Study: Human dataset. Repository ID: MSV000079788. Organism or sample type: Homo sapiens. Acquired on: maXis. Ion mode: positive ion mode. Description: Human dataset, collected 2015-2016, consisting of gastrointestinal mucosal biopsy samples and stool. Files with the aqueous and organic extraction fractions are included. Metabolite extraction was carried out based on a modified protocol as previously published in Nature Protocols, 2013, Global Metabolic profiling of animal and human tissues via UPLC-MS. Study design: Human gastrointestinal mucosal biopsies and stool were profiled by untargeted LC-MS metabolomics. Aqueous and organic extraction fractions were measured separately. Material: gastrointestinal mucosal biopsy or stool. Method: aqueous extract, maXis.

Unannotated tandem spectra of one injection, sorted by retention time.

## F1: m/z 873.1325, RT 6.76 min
129.100, 10000
159.087, 5986
136.073, 5386
110.070, 4766
120.078, 4189
812.754, 2373
132.077, 2275
813.089, 1904
213.082, 1874
173.125, 1848
183.145, 1803
500.226, 1716
201.119, 1670
312.154, 1578

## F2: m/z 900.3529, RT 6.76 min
129.100, 10000
120.079, 5200
159.088, 4993
136.073, 4915
812.752, 4302
183.145, 3086
110.069, 3081
187.100, 2091
130.063, 2078
812.415, 1919
173.126, 1893
213.083, 1833
312.149, 1754
229.111, 1735

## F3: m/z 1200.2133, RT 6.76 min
129.100, 10000
120.079, 9380
136.073, 5791
110.069, 5508
284.117, 5469
159.088, 5205
219.107, 4636
211.139, 4495
649.327, 4370
185.089, 4280
656.326, 3748
173.125, 3535
200.099, 3535
730.880, 3411

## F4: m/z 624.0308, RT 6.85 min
622.029, 10000
540.005, 1220
477.988, 532
558.014, 415
393.970, 316
455.986, 290
475.992, 253
624.034, 222
415.972, 198
413.976, 196
541.007, 180
331.953, 165
351.960, 154
289.942, 133

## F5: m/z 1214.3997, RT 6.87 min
284.123, 10000
129.102, 9663
656.837, 7681
136.076, 6772
110.070, 6553
189.122, 6553
120.081, 5142
167.081, 4736
581.285, 4402
203.103, 4163
582.294, 4163
242.145, 3875
523.943, 3875
157.096, 3828

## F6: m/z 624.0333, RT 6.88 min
622.029, 10000
540.005, 1231
477.988, 477
558.016, 403
475.992, 300
393.970, 284
455.986, 249
624.031, 248
413.976, 216
331.952, 205
415.970, 191
351.959, 144
541.008, 141
457.981, 112

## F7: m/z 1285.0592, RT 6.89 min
136.075, 10000
120.081, 9854
284.121, 8999
129.101, 8218
649.338, 5879
138.054, 5732
157.133, 5659
685.366, 4927
168.066, 4609
132.102, 4268
167.079, 4121
673.318, 4121
102.056, 4072
215.135, 4072

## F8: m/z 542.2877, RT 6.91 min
162.112, 10000
163.116, 1500
133.085, 1052
339.175, 949
483.215, 864
381.186, 748
124.083, 609
331.233, 407
484.215, 381
165.109, 376
367.110, 363
138.040, 358
127.010, 340
102.070, 323

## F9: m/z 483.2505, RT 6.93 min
162.112, 10000
163.115, 1893
424.178, 1571
322.147, 836
103.037, 472
340.153, 448
164.116, 392
126.921, 351
102.064, 327
425.185, 327
233.078, 315
134.965, 287
203.074, 287
216.104, 287

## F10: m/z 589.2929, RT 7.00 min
180.099, 10000
301.150, 3376
303.165, 3342
302.151, 1217
344.164, 1177
343.160, 1136
466.227, 668
181.104, 568
468.242, 419
125.036, 355
124.075, 315
304.169, 312
164.068, 291
134.092, 270

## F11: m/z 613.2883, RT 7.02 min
202.080, 10000
313.147, 7808
311.131, 6001
613.287, 4480
325.149, 4336
323.130, 3777
102.066, 1990
312.135, 1938
133.087, 1880
177.107, 1643
146.058, 1575
203.083, 1431
144.073, 1304
188.061, 1008

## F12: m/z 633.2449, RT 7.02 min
299.132, 10000
633.239, 4377
300.135, 3711
335.128, 2720
129.100, 2537
427.143, 2450
136.076, 1926
430.157, 1841
177.110, 1757
429.154, 1742
133.084, 1501
333.111, 1487
255.106, 1431
286.132, 1289

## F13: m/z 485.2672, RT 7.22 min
162.112, 10000
426.188, 2040
324.163, 1670
114.092, 1273
163.117, 955
315.168, 817
427.200, 749
125.053, 671
319.197, 637
130.041, 628
482.215, 620
306.878, 611
455.680, 611
93.043, 602

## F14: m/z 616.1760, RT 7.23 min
616.174, 10000
557.162, 5059
558.164, 1357
614.177, 674
555.166, 476
133.084, 358
166.085, 326
498.150, 314
499.153, 298
177.111, 283
559.169, 253
556.179, 215
120.080, 210
543.135, 210

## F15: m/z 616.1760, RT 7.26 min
616.176, 10000
557.163, 4089
558.165, 1382
614.180, 643
559.168, 342
498.146, 332
555.165, 214
556.170, 171
499.150, 135
543.145, 86
133.084, 69
166.091, 60
601.155, 55

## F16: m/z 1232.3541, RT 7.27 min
615.168, 10000
616.172, 5244
1232.342, 3538
571.183, 3208
120.080, 2384
129.103, 1870
617.177, 1860
110.069, 1521
613.173, 1346
126.058, 1328
615.240, 1240
284.121, 1211
204.084, 1192
138.054, 1172

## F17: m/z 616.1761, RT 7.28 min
616.176, 10000
557.163, 4731
558.166, 1455
614.180, 626
559.169, 315
498.148, 280
555.165, 254
499.153, 131
556.168, 123
543.148, 93
544.152, 67

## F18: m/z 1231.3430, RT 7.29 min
615.168, 10000
616.172, 6865
571.174, 3679
1231.343, 2915
617.179, 1820
129.100, 1246
597.155, 1013
498.137, 997
136.075, 899
187.109, 883
189.122, 780
572.189, 780
191.126, 731
618.185, 661

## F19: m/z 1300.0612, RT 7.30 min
616.175, 10000
522.128, 8853
794.406, 6963
136.073, 6772
129.102, 6440
631.336, 6206
204.133, 6108
1020.563, 5991
235.019, 5835
907.486, 5640
120.081, 5547
1021.568, 5000
364.058, 4727
1092.618, 4707

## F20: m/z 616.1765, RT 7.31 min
616.176, 10000
557.163, 3884
558.165, 1338
614.179, 620
498.150, 292
559.167, 259
555.167, 220
556.168, 119
543.146, 88
499.153, 72

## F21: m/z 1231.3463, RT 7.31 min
615.168, 10000
616.171, 6128
571.173, 3660
1231.349, 3418
617.168, 3362
572.177, 1420
120.082, 983
613.168, 914
597.154, 826
555.141, 700
183.144, 677
537.126, 622
136.075, 617
201.124, 575

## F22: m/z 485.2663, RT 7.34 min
162.112, 10000
426.191, 1560
163.115, 1229
324.164, 519
342.174, 405
103.039, 336
427.192, 336
325.161, 329
241.121, 286
252.180, 252
102.088, 243
485.268, 211
296.171, 191
278.153, 183

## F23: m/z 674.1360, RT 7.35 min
616.175, 10000
617.176, 3850
656.169, 2201
521.139, 1888
233.787, 1105
129.104, 1080
594.167, 1063
120.083, 973
177.112, 948
531.156, 882
133.084, 858
657.167, 833
178.119, 825
618.185, 792

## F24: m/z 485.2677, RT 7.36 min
162.112, 10000
426.191, 1749
163.115, 1642
324.161, 1516
103.038, 629
282.151, 572
342.172, 536
325.171, 422
238.175, 404
427.193, 401
102.091, 383
105.049, 329
131.015, 329
296.170, 283

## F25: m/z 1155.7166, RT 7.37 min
120.080, 10000
136.074, 9453
204.134, 6401
129.101, 6304
522.134, 5161
794.403, 5112
280.039, 5015
616.170, 4802
907.481, 4565
315.128, 4331
235.020, 4316
308.086, 4119
1091.609, 3872
1021.571, 3735

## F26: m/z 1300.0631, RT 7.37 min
794.401, 10000
204.135, 8657
129.102, 7539
522.131, 7065
120.080, 5835
1020.574, 5615
616.177, 5205
136.077, 4858
393.086, 4653
631.340, 4307
1092.614, 4258
907.484, 3582
525.259, 3518
1091.612, 3501

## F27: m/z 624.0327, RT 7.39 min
622.029, 10000
540.005, 1387
477.988, 518
558.015, 384
393.970, 323
455.986, 310
475.991, 281
413.975, 258
624.035, 208
331.952, 208
541.006, 180
351.959, 148
415.970, 131
269.935, 114

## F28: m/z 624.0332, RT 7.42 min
622.029, 10000
540.005, 1111
477.988, 462
558.014, 418
393.969, 297
455.986, 267
624.032, 231
413.974, 223
475.993, 215
415.972, 186
331.953, 164
541.008, 121

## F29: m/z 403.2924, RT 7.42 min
403.291, 10000
355.966, 1472
115.963, 1379
66.021, 1260
341.236, 1061
170.960, 1048
337.986, 1048
336.074, 1008
206.932, 995
338.981, 995
140.996, 928
281.121, 902
397.948, 889
119.953, 875

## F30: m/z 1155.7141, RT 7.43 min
136.074, 10000
120.080, 8594
235.016, 6748
631.340, 6724
129.101, 6255
284.193, 6172
794.401, 5952
357.177, 5840
204.133, 4932
1020.566, 4656
350.164, 4546
221.126, 4490
525.264, 4243
315.130, 4133
